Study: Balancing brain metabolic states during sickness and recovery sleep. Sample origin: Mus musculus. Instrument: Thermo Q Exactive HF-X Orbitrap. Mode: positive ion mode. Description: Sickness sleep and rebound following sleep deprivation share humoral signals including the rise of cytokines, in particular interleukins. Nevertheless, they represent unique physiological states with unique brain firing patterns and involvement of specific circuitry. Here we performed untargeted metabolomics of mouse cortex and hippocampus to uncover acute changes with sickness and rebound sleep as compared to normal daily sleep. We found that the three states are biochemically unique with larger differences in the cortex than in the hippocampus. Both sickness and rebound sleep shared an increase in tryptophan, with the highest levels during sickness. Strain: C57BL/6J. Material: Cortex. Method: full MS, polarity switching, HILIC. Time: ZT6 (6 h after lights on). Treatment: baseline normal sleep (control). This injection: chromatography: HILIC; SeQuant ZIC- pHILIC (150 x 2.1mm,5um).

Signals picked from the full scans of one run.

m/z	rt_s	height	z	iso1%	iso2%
228.2320	278	1.9e6	1	16	-
86.0600	278	1.3e6	-	-	-
302.1253	278	6.9e5	-	-	-
304.2994	278	5.3e5	-	-	-
111.0440	278	3.1e5	-	-	-
298.1664	279	5.2e6	1	10	-
280.1435	279	4.9e6	1	7	-
384.2029	279	3.4e6	1	14	-
303.1217	279	3.1e6	1	10	-
263.1293	279	2.4e6	1	11	-
255.1435	279	1.6e6	1	10	-
297.1699	279	1.2e6	-	-	-
158.1175	279	8.6e5	-	-	-
383.2066	279	8.2e5	-	-	-
166.0723	279	6.9e5	-	-	-
424.2024	279	5.8e5	-	-	-
528.2619	279	4.5e5	1	22	-
215.1083	279	4.2e5	-	-	-
451.2449	279	2.9e5	-	-	-
187.1076	279	2.7e5	-	-	-
71.0491	280	5.3e6	-	-	-
137.0781	280	9.1e5	-	-	-
245.1188	280	5.5e5	-	-	-
424.1858	280	2.9e5	-	-	-
425.1988	281	1.1e6	1	18	-
137.0679	281	7.7e5	-	-	-
445.1642	281	3.0e5	-	-	-
442.2255	281	2.9e5	-	-	-
527.2659	281	2.5e5	-	-	-
98.0712	282	2.1e6	-	-	-
112.0868	282	1.6e6	-	-	-
85.0760	282	1.6e6	-	-	-
101.0708	282	1.2e6	-	-	-
122.0712	282	8.6e5	-	-	-
97.0760	282	6.4e5	-	-	-
262.1329	282	4.7e5	-	-	-
119.0813	282	4.1e5	-	-	-
109.0760	282	3.1e5	-	-	-
140.0818	283	1.1e6	-	-	-
123.0664	283	6.6e5	-	-	-
179.0927	283	5.2e5	-	-	-
136.0869	283	4.5e5	-	-	-
217.1191	283	4.1e5	-	-	-
138.0661	283	3.2e5	-	-	-
156.0766	283	2.7e5	-	-	-
281.1470	285	3.1e5	-	-	-
152.1281	286	1.6e6	-	-	-
258.0808	286	9.7e5	-	-	-
135.1015	287	3.2e6	-	-	-
113.0345	287	1.4e6	-	-	-
245.0765	287	4.8e5	-	-	-
85.0760	288	3.7e6	-	-	-
182.1604	288	1.0e6	-	-	-
103.0865	288	8.3e5	-	-	-
110.0712	288	6.9e5	-	-	-
101.0346	288	2.7e5	-	-	-
76.0392	288	2.7e5	-	-	-
218.1385	289	2.5e6	1	9	-
83.0603	289	2.2e6	-	-	-
98.0712	289	1.8e6	-	-	-
101.0709	289	1.2e6	-	-	-
99.0552	289	9.5e5	-	-	-
112.0869	289	8.8e5	-	-	-
205.0989	289	2.7e5	-	-	-
197.1131	291	2.5e6	1	6	-
191.1025	295	2.6e5	-	-	-
102.0661	296	4.4e6	-	-	-
229.1544	296	3.9e5	-	-	-
85.0760	299	1.6e6	-	-	-
122.0689	299	8.2e5	-	-	-
103.0865	299	4.8e5	-	-	-
126.1025	299	2.9e5	-	-	-
102.0661	300	4.2e6	-	-	-
121.0734	303	1.3e6	-	-	-
121.0746	303	4.3e5	-	-	-
273.0839	303	3.3e5	-	-	-
120.0808	304	5.4e6	-	-	-
159.0277	305	5.7e5	-	-	-
135.1015	307	3.1e6	-	-	-
240.1088	307	1.8e6	1	10	-
137.0426	307	4.0e5	-	-	-
137.0593	307	3.6e5	-	-	-
197.0780	308	3.7e5	-	-	-
139.0977	308	2.5e5	-	-	-
85.0760	309	2.7e6	-	-	-
111.0810	309	2.3e6	-	-	-
101.0709	309	1.1e6	-	-	-
103.0865	309	7.4e5	-	-	-
302.1243	311	1.3e6	1	16	-
312.1515	312	3.2e6	-	-	-
128.1013	312	2.2e6	-	-	-
138.0428	312	6.6e5	-	-	-
176.1315	312	5.1e5	-	-	-
152.1075	312	5.0e5	-	-	-
176.1193	312	3.2e5	-	-	-
194.0844	313	4.0e6	-	-	-
176.1085	313	5.5e5	-	-	-
144.0807	313	2.5e5	-	-	-
103.0541	314	1.3e6	-	-	-
330.0593	314	6.7e5	1	11	-
158.0898	314	4.5e5	-	-	-
356.2870	314	2.8e5	-	-	-
111.0810	315	3.4e6	-	-	-
135.1014	315	2.8e6	-	-	-
128.1013	315	2.6e6	1	9	-
140.0793	315	6.6e5	-	-	-
129.1098	315	5.7e5	-	-	-
118.0650	315	4.4e5	-	-	-
212.0888	315	3.7e5	-	-	-
387.2006	315	3.0e5	-	-	-
107.0491	315	3.0e5	-	-	-
129.0926	315	2.9e5	-	-	-
174.1068	315	2.6e5	-	-	-
135.1015	316	3.0e6	-	-	-
126.0774	316	3.0e5	-	-	-
83.0603	317	1.3e6	-	-	-
119.0386	317	5.5e5	-	-	-
166.0893	317	2.7e5	-	-	-
166.0974	318	1.3e6	-	-	-
122.0712	318	3.5e5	-	-	-
176.0941	320	6.6e5	-	-	-
140.0818	320	5.7e5	-	-	-
123.0664	320	5.0e5	-	-	-
84.0556	320	4.4e5	-	-	-
119.0702	320	3.9e5	-	-	-
83.0491	320	3.0e5	-	-	-
137.0820	320	3.0e5	-	-	-
136.0870	320	2.7e5	-	-	-
138.0662	320	2.6e5	-	-	-
414.2444	321	3.2e5	-	-	-
194.0845	322	5.2e6	-	-	-
98.0713	322	1.3e6	-	-	-
144.1019	322	7.3e5	-	-	-
212.1187	323	3.1e5	-	-	-
239.1388	325	4.8e6	-	-	-
125.0709	325	4.7e6	-	-	-
193.1335	325	5.6e5	-	-	-
212.0707	325	3.8e5	-	-	-
169.0842	325	2.6e5	-	-	-
383.2170	325	2.6e5	-	-	-
146.0811	325	2.6e5	-	-	-
194.0845	326	5.0e6	-	-	-
132.1018	326	1.9e6	-	-	-
129.1102	326	6.0e5	-	-	-
517.4287	326	5.4e5	-	-	-
164.0916	326	2.9e5	-	-	-
189.0869	328	3.4e6	-	-	-
212.1197	329	4.0e5	-	-	-
130.0498	330	2.4e6	-	-	-
175.1102	330	1.3e6	-	-	-
212.0891	330	4.9e5	-	-	-
240.1421	331	6.3e5	-	-	-
219.0974	332	1.9e6	1	10	-
219.0862	332	1.0e6	-	-	-
237.0966	333	6.1e5	-	-	-
190.0902	334	2.8e5	-	-	-
122.0811	336	2.0e6	-	-	-
85.0759	336	1.0e6	-	-	-
212.0696	336	3.9e5	-	-	-
254.1231	336	3.2e5	-	-	-
103.0865	336	2.9e5	-	-	-
714.4677	336	2.9e5	-	-	-
239.1388	337	4.9e6	-	-	-
280.1387	338	2.9e5	-	-	-
190.1073	340	1.9e6	-	-	-
112.0504	340	1.5e6	-	-	-
239.1388	341	4.6e6	-	-	-
83.0603	341	1.2e6	-	-	-
112.0869	341	9.3e5	-	-	-
228.0976	341	2.8e5	-	-	-
137.0821	343	3.2e5	-	-	-
184.0637	343	3.1e5	-	-	-
122.0811	345	2.1e6	-	-	-
165.0869	345	9.7e5	-	-	-
148.0604	348	9.5e5	-	-	-
127.0726	348	6.7e5	-	-	-
92.1101	349	1.8e6	-	-	-
85.0283	349	8.0e5	-	-	-
262.1645	350	2.1e6	-	-	-
172.0603	351	2.9e5	-	-	-
242.1578	351	2.5e5	-	-	-
84.0556	353	7.4e5	-	-	-
136.0869	353	2.9e5	-	-	-
98.0712	354	2.9e6	-	-	-
73.0760	354	1.5e6	-	-	-
112.0869	354	1.5e6	-	-	-
101.0709	354	1.4e6	-	-	-
268.1036	354	1.3e6	-	-	-
140.0817	354	1.3e6	-	-	-
123.0665	354	9.2e5	-	-	-
137.0821	354	7.6e5	-	-	-
179.0927	354	6.9e5	-	-	-
126.0661	354	6.7e5	-	-	-
97.0760	354	5.8e5	-	-	-
102.0661	354	5.6e5	-	-	-
110.0712	354	5.4e5	-	-	-
156.0767	354	5.0e5	-	-	-
154.0974	354	4.7e5	-	-	-
170.0923	354	4.6e5	-	-	-
113.0708	354	4.5e5	-	-	-
